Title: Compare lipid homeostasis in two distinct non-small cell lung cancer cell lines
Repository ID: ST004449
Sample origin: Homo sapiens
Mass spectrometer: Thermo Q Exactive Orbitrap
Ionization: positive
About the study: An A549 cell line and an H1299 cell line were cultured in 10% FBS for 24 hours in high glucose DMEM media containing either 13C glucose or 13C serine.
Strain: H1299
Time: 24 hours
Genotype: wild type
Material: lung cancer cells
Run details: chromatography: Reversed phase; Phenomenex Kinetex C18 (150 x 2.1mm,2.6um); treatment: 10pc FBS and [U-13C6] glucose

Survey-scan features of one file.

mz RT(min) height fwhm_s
831.5604 13.10 5.5e5 7
746.5001 13.10 5.1e5 6
902.6969 13.10 4.5e5 6
828.6159 13.10 4.5e5 14
739.5997 13.10 4.3e5 6
827.6128 13.10 4.3e5 9
839.5870 13.10 3.7e5 5
891.6597 13.11 6.0e5 6
735.5863 13.11 5.0e5 5
1587.2106 13.11 4.3e5 8
1573.1634 13.11 3.9e5 8
796.5244 13.11 3.4e5 10
826.6075 13.11 3.1e5 16
731.5730 13.12 2.3e6 6
728.5808 13.13 2.4e6 6
727.5771 13.13 1.6e6 5
726.5739 13.13 1.5e6 6
775.5597 13.13 1.3e6 5
1521.1492 13.13 9.1e5 10
972.7349 13.13 8.8e5 5
1263.8312 13.13 7.2e5 7
736.5889 13.13 6.1e5 5
984.7752 13.13 5.9e5 5
737.5934 13.13 5.6e5 4
988.7890 13.13 5.5e5 6
884.6077 13.13 4.2e5 12
714.5437 13.13 3.7e5 4
1592.2283 13.13 3.0e5 5
730.5696 13.13 3.0e6 6
732.5928 13.13 3.0e6 5
731.5908 13.13 2.9e6 5
729.5843 13.13 2.4e6 5
774.5564 13.13 1.4e6 5
1519.1419 13.13 1.4e6 10
778.5702 13.13 1.3e6 5
733.5795 13.13 1.2e6 5
1516.1321 13.13 8.4e5 10
575.5035 13.13 6.9e5 5
1579.1841 13.13 6.8e5 7
1583.1974 13.13 6.2e5 6
